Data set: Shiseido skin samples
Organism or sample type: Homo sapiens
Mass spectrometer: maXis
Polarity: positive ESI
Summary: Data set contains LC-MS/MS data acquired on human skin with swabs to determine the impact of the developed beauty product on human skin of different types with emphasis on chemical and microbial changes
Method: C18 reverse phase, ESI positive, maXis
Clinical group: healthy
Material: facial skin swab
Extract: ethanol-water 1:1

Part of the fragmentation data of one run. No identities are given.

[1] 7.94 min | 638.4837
98.8833 3
99.9825 13
199.1674 100
200.1271 12
200.1685 25
222.8766 11
227.2181 11
243.1897 10
283.2558 8
287.2120 10
293.3210 3
323.1716 11
330.2000 18
348.2086 10
361.2466 10
393.2049 4
424.3043 7
437.2718 14
471.3647 12
494.7291 12
498.3248 10
515.1880 11
604.6701 7
621.4685 30
622.4669 19
623.4568 15
630.2522 11
634.1065 12
638.4780 40

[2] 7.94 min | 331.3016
96.0234 16
148.9312 4
180.9203 16
204.1536 4
228.1411 12
263.0857 9
265.1401 17
283.0391 8
284.8178 15
291.2249 22
293.1241 12
306.8719 8
313.3137 3
324.3570 17
329.1913 22
331.3013 100

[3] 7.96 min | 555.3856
118.9626 1
162.9047 1
162.9926 2
171.1384 3
260.2239 1
318.9389 1
322.8561 1
403.7532 1
447.1434 1
518.2769 2
529.4818 1
531.3204 1
532.3130 1
538.4935 1
547.8979 1
552.5889 1
553.4046 1
555.3870 100

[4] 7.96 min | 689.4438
167.0654 8
173.0637 6
247.0229 7
325.2798 5
363.3375 7
447.2939 5
509.3656 3
516.3339 5
517.1147 5
557.3088 5
576.7683 4
588.5953 6
602.4449 5
608.1078 3
614.3810 6
615.4064 28
616.4092 6
626.5170 4
627.0534 3
639.9058 3
644.7852 3
652.7390 3
657.4151 71
657.5051 5
658.4278 25
658.5070 3
659.4081 6
659.4669 6
660.4365 10
662.6163 3
662.6802 3
686.4485 6
687.3894 4
687.4653 43
687.5107 21
689.4474 100

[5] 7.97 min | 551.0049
115.9648 50
117.9595 41
119.9549 60
127.1099 52
133.9753 100
166.9431 48
171.1447 57
199.1691 43
247.0029 57
252.0005 28
311.3013 87
317.9384 45
321.8675 37
321.9297 36
342.9146 37
361.0117 53
363.0091 46
369.2372 47
399.0672 32
411.9800 41
419.0315 35
425.0002 40
433.9358 28
441.9927 29
466.3796 41
466.7164 31
483.1159 36
484.9635 36
503.7960 42
503.9540 49
523.9750 34
528.0120 42
530.7303 29
537.0053 52
539.4861 44
548.5161 38

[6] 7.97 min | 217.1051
107.0851 16
124.0860 13
160.0832 13
217.1051 100

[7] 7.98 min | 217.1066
196.0240 100

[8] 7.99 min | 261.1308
145.9601 2
174.1024 7
201.1029 5
209.8624 7
237.8938 15
238.8898 4
261.1303 100

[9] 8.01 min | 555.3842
89.0586 5
127.1146 6
133.0911 9
154.1718 1
172.1175 6
349.0440 2
355.0727 4
384.7729 4
395.3323 4
400.7571 6
404.8268 4
413.2056 5
417.1766 4
426.9524 1
453.3306 7
507.6938 7
534.7264 4
535.6166 3
536.2975 4
538.5065 6
539.9782 4
553.3857 8
555.3869 100

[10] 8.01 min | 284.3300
210.8841 12
215.8901 11
243.9063 12
252.9098 9
262.8944 7
280.9013 9
281.1821 3
284.3313 100

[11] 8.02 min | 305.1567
133.0769 2
215.1196 9
235.8931 16
238.9097 9
286.8095 9
305.1567 100

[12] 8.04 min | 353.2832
156.9941 80
173.1530 61
285.9251 16
293.8683 87
315.3522 16
324.9402 100
337.2706 83
351.2903 16

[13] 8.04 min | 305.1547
158.9643 8
182.9905 5
215.8863 6
222.8614 3
230.8845 6
243.8970 7
256.9262 10
257.9657 3
260.8806 4
305.1575 100

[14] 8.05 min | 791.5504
312.2954 3
445.0368 2
591.7186 2
789.5336 100
791.5486 84

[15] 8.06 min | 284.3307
109.0769 5
121.0641 12
133.9715 15
213.0176 10
213.1168 19
215.8837 10
216.9231 17
218.9353 12
240.9116 11
251.9090 14
256.2688 14
266.2065 12
277.9068 11
284.3302 100

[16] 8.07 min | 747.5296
162.9012 1
219.1340 1
276.2347 1
284.9256 1
311.2950 2
312.2950 1
313.3035 2
349.1790 1
383.2480 2
463.2492 2
501.3347 1
503.9644 1
525.2954 1
547.5451 1
574.1238 1
585.4241 1
601.3768 1
604.3547 1
631.8379 1
647.4347 2
649.6414 1
664.4020 1
693.4661 1
743.5903 1
744.4751 1
744.6280 1
745.1567 1
745.2416 1
745.4081 1
745.5073 28
745.6458 1
747.5301 100

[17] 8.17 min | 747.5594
89.0638 4
117.1068 1
127.0769 2
162.9659 1
171.1376 1
283.2550 4
309.2776 2
313.2064 2
337.3049 3
339.0497 4
436.8593 3
467.3777 2
491.2994 2
503.3764 2
530.3684 2
541.3710 2
544.7686 2
545.3481 2
600.3697 2
604.3718 1
606.0148 1
608.9993 2
628.1409 2
631.4387 2
639.8884 2
655.9852 2
659.4965 1
693.6599 2
739.9965 1
744.4861 4
745.1928 3
745.5021 11
745.5629 2
745.6215 3
746.0483 2
747.5612 100

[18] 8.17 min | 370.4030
173.8981 1
185.8822 5
297.2416 1
303.1118 4
325.3413 5
345.2787 8
359.0575 1
368.4135 4
370.4041 100

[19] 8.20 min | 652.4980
171.1342 15
172.1469 4
178.1106 7
190.9049 6
199.1701 100
199.2037 6
200.1714 25
227.1936 25
239.2366 4
247.1494 2
280.8140 6
283.2658 8
311.3048 4
402.3351 8
485.3119 3
592.9919 2
603.5306 2
604.8099 6
625.3276 3
627.8448 6
652.4999 56

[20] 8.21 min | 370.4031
123.0313 7
167.8547 4
215.1749 4
322.8213 8
332.7398 5
335.1805 6
367.9228 4
368.3211 7
368.4355 3
370.4026 100

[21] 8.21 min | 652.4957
171.1374 23
199.1688 100
227.2010 57
311.8878 14
379.2870 9
415.0269 10
434.7780 6
452.7200 26
482.7972 12
486.7233 16
551.2956 16
609.1450 9
610.6025 18
615.0184 5
632.9850 7
650.4332 13
652.4996 58

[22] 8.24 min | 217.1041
161.1649 4
217.1024 100

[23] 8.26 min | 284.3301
130.9510 30
133.0877 29
162.9055 21
177.1076 25
192.8732 14
202.1356 20
212.9176 22
217.8849 30
233.8963 20
252.9180 12
261.8877 20
261.9211 18
279.9010 19
281.9680 4
284.3306 100

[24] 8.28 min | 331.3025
97.0166 89
99.0611 66
113.0745 17
117.0719 68
121.0650 72
145.0994 74
147.0835 59
149.0974 83
153.0658 100
190.9774 35
238.9655 82
284.9382 68
285.6931 17
290.1620 12
295.2809 52
313.1808 88
313.2867 60
314.2935 39
329.1839 50

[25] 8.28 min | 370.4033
182.8892 5
223.0938 5
301.8495 5
311.3290 4
353.3797 4
368.4287 4
370.4037 100

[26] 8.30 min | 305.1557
163.9129 7
212.2357 7
231.0996 5
235.8967 6
256.8699 4
263.8890 5
277.9037 6
286.2788 6
289.0909 6
305.1547 100

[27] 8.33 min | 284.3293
80.9491 15
185.8821 11
196.9732 8
207.2613 4
209.1532 4
210.8987 19
225.0688 12
238.0013 20
239.1510 8
265.2490 13
279.9154 9
284.3311 100

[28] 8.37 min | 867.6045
87.0470 9
125.0971 8
127.0747 11
171.1369 100
172.1397 19
184.8835 11
215.1628 8
249.2080 9
269.9563 15
283.2618 9
303.2133 9
309.2700 13
311.2934 11
377.0170 10
379.7689 7
407.3343 11
470.3990 15
495.3020 7
525.1825 9
531.0258 9
578.8647 11
609.6104 9
657.3763 10
676.7382 9
701.0961 8
759.5162 8
786.9297 9
802.3956 7
822.7632 8
839.4625 9
854.5860 11
863.5278 11
863.6034 7
863.6624 7
865.6362 59
867.5920 11

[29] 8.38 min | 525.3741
90.9770 23
151.0743 25
171.1432 32
190.9033 16
216.9263 23
276.9394 28
360.3180 16
409.7787 28
509.4003 23
522.3939 29
523.3953 12
523.4761 12
523.7025 16
525.3766 100

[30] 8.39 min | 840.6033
171.1379 100
172.1396 8
173.1451 4
259.1957 3
271.1837 2
701.4364 6
823.5659 2
840.6014 39

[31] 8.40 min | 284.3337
192.8692 19
215.8834 13
228.1494 11
235.8944 11
243.8902 9
261.8917 6
265.2997 9
284.3311 100

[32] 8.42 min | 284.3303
216.9146 5
244.8824 9
249.2468 3
254.9211 6
261.8939 11
281.9081 6
284.3303 100

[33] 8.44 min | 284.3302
98.1033 24
107.0860 10
158.8594 6
192.8684 18
231.9043 11
243.8815 13
279.9009 16
284.3313 100

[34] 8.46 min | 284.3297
165.1279 30
198.8989 26
233.8940 23
261.8957 15
265.2093 19
279.8962 20
281.9059 32
284.3302 100

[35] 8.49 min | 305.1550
80.9607 8
180.9180 11
205.0981 4
262.8953 2
263.8872 8
265.8895 4
303.1381 13
303.2265 7
305.1579 100

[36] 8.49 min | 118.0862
118.0865 100

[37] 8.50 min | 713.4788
171.1378 2
173.1384 1
190.9028 1
219.1243 1
233.1743 1
284.8117 1
295.1836 1
300.8859 1
369.2125 1
372.7070 1
387.2832 1
462.7664 1
487.4162 1
543.3500 2
569.3676 1
570.3901 1
588.5428 1
621.4451 1
622.8307 1
640.1199 1
646.4000 1
653.4899 1
670.5818 1
679.4161 1
696.5132 1
710.5554 1
711.5451 1
713.4822 100

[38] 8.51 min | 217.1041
117.0585 17
217.1061 100

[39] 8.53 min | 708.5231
157.1237 7
171.1384 100
172.1380 6
193.0866 7
199.1677 6
207.1224 6
214.1539 9
292.2242 5
342.7799 5
349.2498 3
395.9762 5
433.3911 4
456.8232 5
459.3369 12
523.7057 5
542.6511 7
553.2562 4
559.6330 6
582.6861 5
592.6429 4
612.7081 5
614.3307 6
673.7415 3
700.9598 6
705.4704 5
705.5257 4
705.9368 9
706.0908 13
706.4854 10
708.5231 13

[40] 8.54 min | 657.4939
117.0928 13
300.7017 3
312.8561 10
321.2370 9
383.2069 12
399.2307 4
400.2422 11
422.8152 9
486.0684 4
486.9781 11
491.2114 12
504.7548 10
511.3261 9
538.6099 13
546.6368 14
551.7958 13
599.4006 12
615.9180 13
638.9753 12
645.4332 3
648.4518 4
653.6312 5
654.4864 11
654.5074 14
655.9357 14
657.4929 100
